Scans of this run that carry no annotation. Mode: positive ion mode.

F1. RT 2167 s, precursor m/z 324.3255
97.0701 [2]
198.2452 [1]
209.1207 [1]
226.2773 [1]
229.2263 [1]
247.1310 [2]
250.2687 [1]
263.0899 [2]
264.1417 [2]
265.1912 [2]
266.2529 [1]
268.2847 [1]
280.2516 [2]
282.2069 [2]
288.2589 [1]
306.3561 [12]
307.3584 [7]
324.3210 [100]

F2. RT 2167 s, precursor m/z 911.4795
124.9371 [21]
142.9476 [9]
176.9917 [9]
198.9734 [10]
227.2003 [2]
373.2098 [9]
385.2733 [1]
407.2538 [1]
425.2644 [2]
509.2019 [100]
527.2122 [60]
561.2579 [1]
583.2375 [10]
911.4769 [63]

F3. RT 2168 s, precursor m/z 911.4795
509.2878 [100]
510.2806 [20]
511.0967 [1]
527.3907 [4]
528.3856 [1]
651.8835 [1]
826.4885 [1]
893.6619 [4]
894.6555 [1]

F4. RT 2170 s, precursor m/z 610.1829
149.0445 [16]
167.0550 [5]
221.0836 [25]
225.0422 [3]
239.0941 [17]
266.9980 [3]
281.0505 [12]
285.0089 [26]
299.0610 [23]
326.9649 [1]
344.9752 [5]
355.0689 [100]
359.0270 [1]
373.0802 [2]
400.9836 [11]
415.0355 [11]
418.9940 [8]
489.0546 [3]

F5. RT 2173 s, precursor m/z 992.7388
259.2096 [11]
277.2709 [29]
295.2706 [43]
351.3581 [41]
369.4034 [12]
489.4364 [15]
515.4788 [23]
533.5962 [17]
535.5444 [34]
543.5858 [21]
627.5553 [69]
645.5496 [100]
663.6863 [14]
794.2948 [11]
811.8605 [13]
829.8237 [12]
974.8983 [20]
975.9161 [52]

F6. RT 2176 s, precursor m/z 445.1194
217.1505 [3]
341.2100 [5]
385.3346 [1]
387.4209 [2]
400.7979 [1]
427.3840 [25]
429.1089 [100]
436.8493 [1]

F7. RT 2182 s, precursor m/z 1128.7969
227.1525 [18]
255.2138 [100]
299.2771 [4]
331.3281 [3]
387.2720 [6]
557.4692 [3]
609.5156 [2]
647.6889 [3]
663.6274 [5]
857.5721 [5]
885.7020 [3]
1017.7273 [6]
1069.1044 [3]
1085.7072 [2]
1107.4624 [3]
1110.5808 [4]
1111.4176 [3]
1112.0186 [27]

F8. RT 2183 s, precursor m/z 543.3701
253.1717 [7]
411.4696 [8]
417.4779 [7]
455.3809 [8]
459.3833 [9]
467.4070 [9]
469.3730 [9]
483.3116 [16]
485.3225 [35]
487.3935 [11]
496.5155 [8]
499.4247 [7]
507.6682 [10]
508.5457 [14]
513.4324 [7]
525.3837 [100]
526.3561 [51]
527.3721 [7]

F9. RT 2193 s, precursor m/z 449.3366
123.1536 [4]
277.2001 [5]
335.2935 [4]
349.2555 [5]
351.2684 [4]
361.1671 [7]
375.3873 [4]
389.2926 [13]
391.3995 [5]
393.2426 [7]
403.4053 [6]
413.4637 [10]
419.4146 [9]
421.3902 [5]
430.3035 [4]
431.4155 [100]
432.4281 [19]
433.3336 [6]

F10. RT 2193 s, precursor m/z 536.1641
147.0655 [3]
149.0446 [56]
167.0552 [19]
221.0837 [10]
223.0631 [9]
225.0423 [7]
239.0943 [7]
281.0507 [56]
283.0295 [2]
285.0089 [2]
299.0612 [100]
326.9649 [6]
341.0172 [7]
344.9757 [32]
355.0686 [2]
359.0280 [14]
399.0038 [1]
415.0359 [18]

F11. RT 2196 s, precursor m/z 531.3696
221.1715 [13]
399.2740 [9]
401.4022 [8]
455.3292 [9]
457.3448 [13]
471.3257 [21]
472.7500 [15]
473.5169 [18]
475.2867 [26]
485.4832 [10]
486.5041 [6]
487.3882 [11]
495.3028 [10]
499.4659 [10]
512.5534 [9]
513.4552 [100]
514.4505 [13]
520.5599 [7]

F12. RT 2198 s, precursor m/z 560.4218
195.1655 [8]
425.2740 [9]
442.3110 [14]
473.4133 [78]
475.2743 [16]
486.4321 [11]
498.4050 [10]
500.3723 [21]
502.6946 [25]
503.5510 [9]
504.5129 [16]
524.5091 [17]
525.4323 [16]
528.5709 [18]
541.5209 [24]
542.5613 [100]
543.5057 [100]
551.8376 [18]

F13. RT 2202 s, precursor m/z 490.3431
325.2929 [11]
398.2128 [7]
401.3132 [5]
402.2526 [7]
403.1613 [5]
405.2794 [11]
413.3211 [6]
428.3485 [8]
430.3807 [21]
431.3399 [7]
432.2659 [6]
434.3575 [12]
455.3013 [14]
458.5102 [9]
472.4028 [100]
473.3144 [66]
481.1859 [14]
481.9987 [10]

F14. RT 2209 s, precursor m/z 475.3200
106.8860 [2]
109.1009 [2]
111.1172 [3]
149.1302 [2]
155.0500 [2]
217.2074 [2]
284.3359 [2]
307.1365 [3]
361.1904 [10]
362.1955 [66]
363.1980 [90]
418.2569 [28]
419.2602 [100]
457.8992 [2]
475.3243 [25]

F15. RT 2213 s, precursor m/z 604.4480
132.1523 [100]
322.9744 [10]
399.2113 [8]
455.1918 [8]
474.4183 [11]
492.5307 [8]
519.4139 [13]
530.5688 [11]
541.5063 [8]
544.4401 [21]
545.4041 [16]
546.4634 [14]
558.6392 [9]
568.6363 [9]
569.6565 [8]
585.8197 [25]
586.5880 [83]
587.5040 [75]

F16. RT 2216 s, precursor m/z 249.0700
118.0740 [23]
123.0378 [1]
132.0999 [100]
161.0891 [2]
171.1856 [1]
175.1836 [2]
176.2098 [2]
189.1305 [4]
191.1436 [2]
193.1498 [1]
203.1421 [2]
207.1107 [1]
213.1274 [1]
221.1900 [2]
231.1007 [14]
232.2269 [2]

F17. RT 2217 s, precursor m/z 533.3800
93.9092 [6]
123.1171 [12]
137.0977 [6]
209.8782 [5]
361.1878 [14]
362.1975 [16]
417.2573 [19]
418.2570 [94]
431.9031 [7]
459.4164 [10]
473.4316 [15]
474.3190 [100]
476.8150 [7]
485.1110 [7]

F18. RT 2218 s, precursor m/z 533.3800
325.2793 [4]
417.4624 [4]
439.1730 [3]
445.4001 [3]
448.7285 [4]
459.5089 [6]
471.4229 [3]
473.4819 [40]
474.4036 [100]
475.4658 [11]
477.4792 [5]
489.3938 [5]
491.3637 [3]
497.5060 [7]
501.4792 [4]
515.4699 [54]
516.3770 [13]
525.2130 [6]

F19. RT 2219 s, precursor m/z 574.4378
199.2484 [19]
227.2781 [21]
255.2886 [36]
301.2658 [27]
311.3630 [89]
473.4344 [47]
489.4258 [33]
497.4988 [16]
514.4576 [14]
515.4188 [24]
516.5005 [83]
517.4540 [12]
518.5076 [22]
539.5996 [11]
555.9922 [45]
556.6755 [100]
557.4820 [84]
565.3708 [10]

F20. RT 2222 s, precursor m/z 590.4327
177.2001 [2]
291.3077 [2]
383.2197 [2]
447.3152 [4]
449.3511 [3]
492.7035 [2]
505.2722 [4]
506.2497 [2]
517.1498 [2]
530.1796 [6]
531.6752 [3]
532.5514 [6]
554.4693 [6]
555.4703 [3]
558.5934 [4]
560.3340 [2]
572.5160 [27]
573.5062 [100]

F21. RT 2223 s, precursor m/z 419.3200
95.0852 [4]
97.1014 [2]
98.9908 [2]
107.0850 [2]
109.1009 [5]
123.0795 [3]
123.1170 [4]
149.0229 [36]
197.0783 [3]
213.0459 [2]
231.0745 [2]
305.1288 [4]
306.1327 [13]
307.1351 [16]
360.8318 [3]
362.1952 [34]
363.1978 [100]
401.3404 [3]

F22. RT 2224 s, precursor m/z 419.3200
127.1151 [51]
149.1330 [5]
167.0604 [5]
261.1052 [8]
263.2381 [3]
275.0897 [49]
289.3347 [4]
293.1835 [48]
294.0669 [3]
359.2379 [3]
361.4003 [5]
362.3034 [26]
363.2798 [100]
364.1746 [3]
373.4405 [3]
383.4542 [3]
401.3956 [34]
402.3631 [7]

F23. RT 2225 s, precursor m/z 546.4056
420.4194 [2]
457.4377 [5]
458.6710 [2]
461.3869 [2]
471.2348 [2]
473.3708 [77]
486.2221 [10]
487.2933 [7]
488.4647 [4]
489.3878 [3]
490.4438 [7]
500.5701 [3]
511.2809 [6]
514.5418 [2]
527.6442 [6]
528.5440 [33]
529.4707 [100]
537.9954 [9]

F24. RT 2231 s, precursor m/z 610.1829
149.0444 [17]
167.0549 [5]
221.0835 [25]
225.0423 [3]
239.0940 [16]
266.9979 [2]
281.0503 [13]
285.0088 [27]
299.0609 [21]
344.9756 [5]
355.0688 [100]
359.0287 [1]
373.0795 [2]
400.9836 [10]
415.0354 [10]
418.9941 [8]
489.0550 [3]

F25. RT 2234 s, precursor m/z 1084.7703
227.2441 [38]
255.2258 [100]
256.1224 [2]
271.3182 [2]
299.2767 [2]
359.3792 [3]
375.2924 [1]
387.3593 [3]
393.2165 [1]
403.4128 [2]
559.5688 [2]
725.4808 [1]
813.7197 [2]
841.7308 [2]
885.8300 [2]
1012.7249 [1]
1066.9264 [4]
1067.9647 [29]

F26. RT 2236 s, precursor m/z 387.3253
173.0768 [4]
183.0904 [3]
195.1559 [2]
201.0798 [100]
202.0602 [4]
219.1902 [8]
239.2056 [2]
255.1974 [7]
261.0661 [3]
273.0596 [2]
282.2879 [2]
313.2245 [4]
327.1747 [4]
329.1852 [3]
331.2604 [6]
369.2078 [31]
370.3104 [37]
377.9947 [2]

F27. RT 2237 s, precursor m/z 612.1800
149.0444 [65]
167.0550 [21]
221.0836 [52]
223.0796 [20]
239.0939 [33]
281.0503 [25]
283.0479 [20]
285.0090 [82]
286.0091 [40]
287.0059 [72]
299.0606 [46]
300.0627 [18]
301.0579 [37]
355.0686 [61]
356.0698 [40]
357.0664 [100]
402.9808 [29]
420.9922 [20]

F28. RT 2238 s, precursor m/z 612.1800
221.2188 [3]
281.0393 [4]
283.1729 [3]
355.0848 [53]
356.1133 [36]
357.1142 [100]
358.0422 [3]
371.2191 [4]
372.2526 [3]
373.1335 [5]
417.1789 [3]
495.5333 [2]
527.4945 [2]
552.5020 [2]
579.1290 [9]
593.5718 [2]
594.5007 [9]
595.4380 [12]

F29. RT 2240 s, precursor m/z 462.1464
339.3658 [1]
359.3307 [1]
371.3930 [1]
372.3662 [1]
377.4230 [2]
378.3317 [1]
402.4776 [2]
404.3474 [1]
405.3676 [1]
417.4793 [1]
427.2718 [3]
429.2975 [1]
443.4486 [8]
444.5369 [21]
445.2066 [100]

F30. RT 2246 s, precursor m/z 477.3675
151.1516 [4]
271.1523 [6]
291.2614 [4]
389.4779 [4]
401.3840 [4]
416.7464 [4]
417.4228 [10]
419.3730 [12]
421.3329 [10]
431.4985 [9]
433.0794 [4]
434.2068 [6]
435.4682 [5]
441.3386 [13]
449.5083 [6]
459.4250 [100]
460.3639 [38]
468.9961 [4]

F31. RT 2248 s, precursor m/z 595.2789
239.2661 [38]
267.2622 [2]
309.3080 [3]
322.0735 [25]
328.3904 [2]
465.4531 [2]
502.2269 [5]
519.5178 [3]
521.3926 [3]
535.3751 [8]
537.5310 [6]
551.6464 [2]
559.5400 [3]
576.7544 [12]
577.6252 [32]
578.3662 [100]
579.2141 [3]
586.8587 [3]

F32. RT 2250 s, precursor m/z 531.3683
221.2438 [11]
295.2791 [11]
325.1938 [11]
403.3088 [18]
418.4546 [20]
443.4544 [10]
457.3841 [20]
459.3467 [28]
471.4862 [30]
475.4925 [87]
487.4274 [43]
488.3030 [20]
495.4357 [21]
496.4084 [21]
499.4554 [12]
512.7665 [33]
513.5421 [100]
514.4055 [26]

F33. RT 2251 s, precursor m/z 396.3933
210.1788 [6]
225.2150 [9]
249.1579 [10]
253.1336 [7]
284.3058 [16]
295.2410 [7]
308.1581 [6]
323.3733 [7]
336.3233 [9]
337.3236 [12]
339.2378 [7]
350.3078 [14]
351.3866 [6]
360.3623 [13]
368.4332 [23]
378.3477 [100]
379.3481 [65]
396.3987 [60]

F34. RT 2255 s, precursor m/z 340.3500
150.1599 [2]
164.1728 [2]
185.1216 [2]
199.1610 [2]
213.1450 [3]
227.2189 [3]
241.2209 [4]
242.2352 [2]
255.2473 [3]
270.3371 [2]
283.2713 [2]
284.3523 [3]
303.3707 [4]
304.3161 [27]
305.3082 [50]
322.3427 [48]
323.3625 [100]
340.3501 [10]

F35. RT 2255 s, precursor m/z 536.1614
147.0652 [2]
149.0444 [49]
167.0549 [15]
221.0834 [10]
223.0627 [10]
225.0421 [4]
239.0940 [6]
281.0503 [54]
283.0297 [1]
297.0817 [2]
299.0609 [100]
326.9645 [3]
341.0167 [7]
344.9752 [20]
355.0688 [2]
359.0275 [16]
415.0352 [45]
503.1061 [3]

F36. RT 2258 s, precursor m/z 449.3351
151.1115 [3]
195.2113 [6]
197.0610 [4]
223.1402 [4]
281.0874 [4]
309.2710 [4]
347.3486 [6]
361.1521 [9]
389.3232 [9]
391.3489 [11]
393.3118 [11]
407.3787 [4]
413.4830 [10]
417.4809 [6]
419.4430 [7]
431.4330 [100]
432.3219 [7]
433.2230 [14]

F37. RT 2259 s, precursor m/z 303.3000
95.0428 [19]
109.0615 [16]
121.0495 [26]
123.1262 [14]
135.0723 [64]
149.1322 [60]
163.0873 [51]
177.1360 [41]
191.1389 [32]
193.2152 [12]
205.1949 [27]
207.1456 [20]
219.1950 [33]
221.1756 [25]
233.2256 [32]
247.1897 [35]
261.2303 [14]
303.3022 [100]

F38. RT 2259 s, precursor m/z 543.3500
281.1293 [2]
375.1709 [7]
431.2333 [92]
469.2837 [3]
487.2956 [100]
543.3580 [29]

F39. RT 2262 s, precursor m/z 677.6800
321.3597 [3]
322.3324 [3]
323.3606 [2]
338.3659 [50]
339.3657 [100]
340.3549 [51]
341.2833 [1]
592.3288 [1]
601.4572 [1]
603.5381 [1]
617.5551 [2]
619.4971 [2]
621.5942 [1]
645.6292 [1]
659.5067 [6]
660.5740 [2]
661.5320 [1]

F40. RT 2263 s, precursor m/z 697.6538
360.3524 [51]
525.4395 [15]
577.6123 [18]
599.6968 [97]
600.6087 [26]
609.4409 [19]
612.4066 [23]
613.3035 [22]
623.6433 [22]
637.6030 [22]
638.5215 [30]
639.6723 [34]
649.5761 [16]
654.2862 [21]
662.4222 [28]
679.4821 [100]
680.6070 [76]
681.6536 [38]

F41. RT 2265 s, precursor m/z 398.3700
128.1281 [8]
139.0901 [9]
267.2450 [11]
296.3351 [4]
299.1646 [29]
311.3018 [9]
320.7499 [4]
325.2416 [4]
338.3526 [85]
339.2653 [9]
340.3523 [8]
341.2812 [8]
356.3069 [5]
362.6828 [5]
363.3689 [7]
366.4008 [19]
380.4041 [100]
381.3525 [46]

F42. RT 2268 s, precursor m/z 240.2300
100.0872 [20]
114.1093 [3]
123.0875 [3]
125.0764 [4]
141.1602 [8]
142.0776 [3]
149.1204 [3]
156.1433 [5]
164.0988 [13]
170.1791 [3]
180.2089 [10]
181.1805 [91]
198.1944 [5]
204.2151 [3]
205.1823 [48]
205.9078 [4]
222.1473 [26]
223.1716 [100]

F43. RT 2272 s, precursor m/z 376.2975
99.0556 [11]
101.0465 [10]
156.9927 [8]
169.0385 [6]
239.2500 [5]
291.1288 [10]
299.2466 [21]
318.3085 [6]
319.2081 [7]
320.3951 [8]
321.2727 [6]
341.2401 [43]
341.8521 [6]
348.4022 [7]
357.7101 [5]
358.3586 [100]
359.2755 [83]
369.3881 [6]

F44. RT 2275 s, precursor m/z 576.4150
297.1946 [12]
465.9340 [15]
491.4371 [12]
492.1484 [9]
499.4392 [8]
502.5291 [13]
513.4471 [8]
516.4130 [21]
517.5954 [30]
518.3964 [9]
519.4101 [12]
523.4493 [8]
533.3619 [21]
540.3323 [12]
541.3429 [20]
557.5983 [32]
558.4856 [100]
559.3959 [87]

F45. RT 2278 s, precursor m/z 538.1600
149.0444 [76]
150.0432 [9]
151.0411 [22]
167.0549 [25]
221.0835 [9]
223.0641 [14]
281.0503 [48]
282.0506 [23]
283.0475 [60]
299.0609 [82]
300.0613 [39]
301.0580 [100]
344.9749 [10]
346.9733 [27]
361.0247 [19]
416.0356 [12]
417.0334 [74]
505.1051 [9]

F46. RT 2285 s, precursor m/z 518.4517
251.3124 [9]
277.3284 [2]
291.2518 [5]
360.4173 [19]
363.4301 [13]
389.4257 [3]
406.4114 [100]
407.4221 [9]
458.3900 [11]
460.5145 [2]
461.3933 [2]
462.3549 [4]
473.4599 [17]
474.7396 [2]
483.3831 [8]
500.5807 [17]
501.4783 [32]
502.6615 [2]

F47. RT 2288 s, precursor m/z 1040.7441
227.2023 [59]
255.1996 [100]
256.0298 [2]
287.1996 [2]
359.2971 [2]
387.4088 [4]
487.4381 [2]
515.5062 [4]
531.4676 [2]
559.5825 [2]
575.5134 [3]
647.6328 [3]
797.8090 [2]
813.7439 [2]
841.7010 [2]
955.9233 [3]
1022.7749 [5]
1023.9386 [18]

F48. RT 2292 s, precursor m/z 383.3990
211.2169 [4]
239.1029 [8]
251.2705 [5]
253.1745 [9]
269.2849 [4]
271.2631 [7]
281.3028 [4]
285.2899 [19]
295.3048 [6]
323.2768 [31]
324.3029 [14]
325.2094 [9]
337.2627 [6]
341.3912 [9]
347.4279 [11]
351.4270 [22]
365.3570 [100]
366.4106 [16]

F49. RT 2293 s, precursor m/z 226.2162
109.0850 [3]
123.1337 [6]
127.0961 [5]
136.1171 [8]
150.1535 [31]
151.9482 [3]
154.1246 [6]
164.1217 [4]
166.1257 [48]
167.1699 [100]
168.1330 [13]
169.1624 [3]
180.1846 [4]
184.1115 [4]
191.1989 [25]
208.2539 [43]
209.2289 [75]
210.1304 [4]

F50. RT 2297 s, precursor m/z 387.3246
149.1295 [3]
173.0797 [8]
183.0892 [2]
201.0978 [100]
202.0475 [4]
203.1883 [2]
219.1065 [12]
229.2087 [2]
255.1105 [5]
269.2687 [2]
271.3416 [2]
313.3155 [2]
327.2140 [2]
331.1596 [5]
352.3492 [6]
359.3829 [2]
369.2404 [16]
370.3241 [36]

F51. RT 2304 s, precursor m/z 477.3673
123.1166 [5]
357.1918 [6]
375.6510 [6]
393.3172 [5]
401.4008 [8]
403.2857 [5]
413.6509 [5]
417.2595 [20]
418.3828 [5]
419.3254 [9]
421.3729 [11]
432.8995 [5]
441.5250 [10]
445.5164 [9]
459.4713 [100]
460.4594 [49]
469.2112 [12]
477.3634 [55]

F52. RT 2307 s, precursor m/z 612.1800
149.0443 [73]
167.0545 [19]
221.0833 [58]
223.0795 [22]
239.0938 [39]
281.0501 [23]
283.0478 [19]
285.0085 [100]
286.0087 [41]
287.0058 [74]
299.0605 [38]
300.0605 [19]
301.0580 [35]
355.0687 [56]
356.0694 [27]
357.0663 [77]
402.9813 [27]
420.9909 [26]

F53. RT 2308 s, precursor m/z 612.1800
221.0950 [4]
223.1342 [3]
267.0404 [3]
269.0589 [3]
281.1349 [3]
283.1476 [4]
355.1072 [56]
356.1067 [38]
357.0844 [100]
371.1595 [4]
373.0875 [6]
527.1631 [3]
553.5125 [3]
555.4680 [2]
579.2927 [9]
593.8544 [4]
594.5470 [8]
595.4719 [14]

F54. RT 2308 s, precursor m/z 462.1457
95.0859 [52]
106.1283 [34]
109.1008 [75]
111.0799 [53]
116.8911 [32]
123.0796 [40]
123.1172 [59]
173.9754 [40]
259.8578 [38]
338.8304 [33]
341.0121 [58]
348.1793 [54]
359.0262 [100]
373.4525 [36]
398.8810 [37]
444.3869 [78]

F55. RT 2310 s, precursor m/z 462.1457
123.1034 [1]
305.3560 [2]
377.2552 [2]
385.3621 [2]
399.3504 [1]
401.7149 [1]
403.4370 [2]
404.3116 [1]
415.5107 [2]
416.4784 [2]
417.4742 [1]
427.3536 [4]
429.4973 [2]
443.4794 [10]
444.5374 [16]
445.2166 [100]
446.2577 [3]
453.5467 [1]

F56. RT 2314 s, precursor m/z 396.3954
191.1750 [4]
211.1317 [4]
214.2242 [4]
241.2429 [5]
296.3328 [4]
311.1971 [5]
312.3710 [6]
323.3415 [100]
338.2195 [5]
339.0615 [5]
340.4094 [6]
350.2656 [8]
354.3955 [50]
355.0466 [4]
355.6925 [4]
368.3867 [7]
378.3202 [93]
379.2242 [25]

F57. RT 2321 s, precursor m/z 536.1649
147.0652 [2]
149.0444 [50]
167.0549 [16]
221.0835 [10]
223.0628 [10]
225.0423 [4]
239.0942 [6]
281.0503 [56]
283.0299 [1]
297.0811 [2]
299.0609 [100]
326.9643 [4]
341.0167 [7]
344.9752 [21]
355.0689 [2]
359.0275 [16]
415.0353 [45]
503.1055 [3]

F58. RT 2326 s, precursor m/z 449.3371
123.0547 [7]
289.3206 [6]
307.2999 [7]
309.1961 [5]
323.3830 [6]
349.4072 [7]
361.2648 [5]
362.3061 [5]
375.4203 [5]
389.3548 [14]
391.3785 [12]
392.8494 [7]
403.4231 [5]
413.4418 [13]
431.4764 [100]
432.3747 [12]
433.2369 [19]
440.7700 [6]

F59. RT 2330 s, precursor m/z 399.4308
111.0418 [3]
128.9562 [8]
199.1065 [13]
231.1905 [10]
255.2141 [70]
267.1705 [4]
273.2213 [19]
281.2272 [3]
299.1962 [100]
300.1068 [4]
311.2194 [4]
339.0613 [8]
341.4005 [2]
343.3780 [4]
353.4362 [6]
363.3605 [3]
381.3683 [45]
382.3365 [9]

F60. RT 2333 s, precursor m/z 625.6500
312.3771 [49]
313.3300 [100]
314.3620 [48]
315.1953 [2]
471.4540 [2]
477.3230 [2]
495.4831 [2]
537.5804 [3]
541.2143 [2]
551.4144 [5]
565.3983 [3]
567.6149 [7]
569.4125 [4]
589.4755 [2]
593.5690 [2]
607.5543 [12]
608.4899 [5]
616.3620 [3]

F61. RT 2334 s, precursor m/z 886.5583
227.1918 [26]
485.2197 [71]
626.5797 [31]
701.7963 [44]
702.7389 [33]
739.8822 [23]
755.4399 [31]
770.6532 [34]
799.2917 [62]
801.5729 [32]
812.6945 [33]
826.7546 [45]
842.5020 [45]
843.7240 [24]
854.8334 [24]
868.8987 [83]
869.6270 [36]
886.5587 [100]

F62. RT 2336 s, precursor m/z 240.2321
100.1398 [27]
123.1525 [5]
126.0914 [1]
142.1229 [2]
150.1969 [2]
151.8780 [2]
156.1326 [3]
164.1557 [17]
169.1577 [4]
181.2021 [100]
182.1420 [3]
183.1972 [1]
196.9780 [1]
198.1141 [7]
222.2672 [29]
223.2815 [24]

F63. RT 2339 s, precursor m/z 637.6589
312.3542 [22]
326.3701 [100]
327.1044 [3]
377.7360 [2]
550.5170 [2]
553.2495 [3]
563.5580 [2]
575.4938 [1]
577.4199 [3]
579.3622 [3]
580.4088 [2]
581.3588 [27]
582.4488 [4]
583.5960 [2]
608.1611 [2]
619.4595 [9]
620.5383 [5]
629.0143 [3]

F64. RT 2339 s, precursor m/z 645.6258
106.8893 [33]
133.0858 [61]
146.1230 [31]
235.2928 [27]
247.7892 [36]
376.8890 [29]
431.3643 [30]
489.2019 [100]
533.3832 [66]
598.5143 [50]

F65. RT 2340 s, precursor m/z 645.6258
334.3080 [100]
335.0788 [5]
457.4226 [2]
460.3772 [3]
488.2475 [3]
489.3310 [6]
527.5745 [3]
533.4825 [8]
534.5686 [2]
571.5371 [2]
585.4323 [4]
587.7370 [3]
598.6030 [4]
599.7596 [2]
601.3777 [4]
602.4612 [2]
627.5898 [21]
628.5234 [13]

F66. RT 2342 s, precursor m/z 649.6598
184.0204 [6]
312.3160 [100]
419.3661 [4]
489.4778 [6]
512.9473 [4]
519.3386 [5]
562.5706 [4]
573.4987 [6]
575.5428 [6]
576.3134 [6]
589.4673 [18]
590.3499 [6]
591.4747 [10]
593.4985 [9]
613.7531 [5]
617.7259 [4]
631.5610 [33]
632.4426 [24]

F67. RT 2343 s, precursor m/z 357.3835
115.0681 [11]
133.0804 [7]
184.2188 [5]
209.1693 [9]
227.0976 [10]
231.1870 [5]
245.1409 [30]
265.2735 [6]
269.1207 [13]
273.2578 [6]
283.2287 [6]
297.2733 [8]
298.0882 [6]
301.2453 [11]
312.3217 [100]
313.2211 [5]
339.3166 [69]
340.1560 [12]

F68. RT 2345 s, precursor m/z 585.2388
211.2538 [18]
340.0797 [13]
371.2771 [3]
455.3600 [2]
475.4685 [2]
524.5792 [1]
525.5153 [3]
527.5723 [1]
529.6067 [2]
549.5200 [1]
565.8920 [2]
566.8438 [10]
568.1458 [100]
568.9613 [3]

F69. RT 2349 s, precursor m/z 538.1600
149.0445 [98]
150.0434 [12]
151.0412 [29]
167.0551 [29]
221.0833 [10]
225.0439 [10]
281.0505 [48]
282.0505 [22]
283.0479 [59]
299.0612 [87]
300.0612 [40]
301.0582 [100]
344.9749 [18]
345.9760 [12]
346.9732 [46]
361.0247 [19]
417.0336 [28]
419.8511 [13]

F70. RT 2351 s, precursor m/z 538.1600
281.0796 [8]
282.1872 [4]
283.0739 [10]
478.3495 [1]
503.5489 [1]
504.5771 [3]
505.2098 [33]
506.0749 [1]
519.6978 [4]
520.6015 [11]
521.2429 [100]
522.2502 [1]

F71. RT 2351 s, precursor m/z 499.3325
387.2070 [15]
443.2694 [100]
499.3317 [18]

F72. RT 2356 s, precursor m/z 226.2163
100.1254 [15]
123.1533 [3]
127.0947 [3]
141.1169 [16]
150.0608 [18]
152.1007 [2]
155.1267 [4]
166.0578 [37]
167.1140 [100]
168.1478 [7]
169.1547 [2]
181.1831 [1]
184.0419 [3]
190.1143 [2]
193.2041 [2]
198.1708 [2]
208.0970 [32]
209.1428 [15]

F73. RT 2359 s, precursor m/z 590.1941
291.2706 [3]
297.2471 [2]
383.6786 [2]
439.7422 [3]
447.1097 [2]
505.4424 [6]
516.4319 [3]
529.4522 [5]
530.4856 [9]
532.6060 [3]
546.3340 [3]
554.5587 [2]
555.4615 [3]
558.4564 [4]
571.5852 [10]
572.5432 [20]
573.4414 [100]
581.8914 [3]

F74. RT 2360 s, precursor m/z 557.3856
283.2581 [8]
291.0054 [7]
371.3051 [10]
427.2257 [7]
445.4438 [10]
472.2167 [14]
497.3867 [12]
499.0641 [18]
500.3427 [8]
501.3939 [51]
513.3542 [12]
521.8372 [8]
522.5114 [7]
525.5162 [7]
538.6227 [14]
539.5200 [100]
540.5423 [67]
549.1776 [25]

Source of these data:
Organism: Homo sapiens
Acquired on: LTQ Orbitrap Velos
Study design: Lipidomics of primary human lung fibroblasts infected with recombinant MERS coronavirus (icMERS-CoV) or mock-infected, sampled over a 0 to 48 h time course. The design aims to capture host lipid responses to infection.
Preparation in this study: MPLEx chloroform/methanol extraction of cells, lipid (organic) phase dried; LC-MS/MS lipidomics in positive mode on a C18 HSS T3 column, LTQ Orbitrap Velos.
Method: lipidomics LC-MS/MS, HSST3 column, positive mode
Material: primary lung fibroblasts
Treatment: icMERS-CoV infection
Time: 0 h
Study: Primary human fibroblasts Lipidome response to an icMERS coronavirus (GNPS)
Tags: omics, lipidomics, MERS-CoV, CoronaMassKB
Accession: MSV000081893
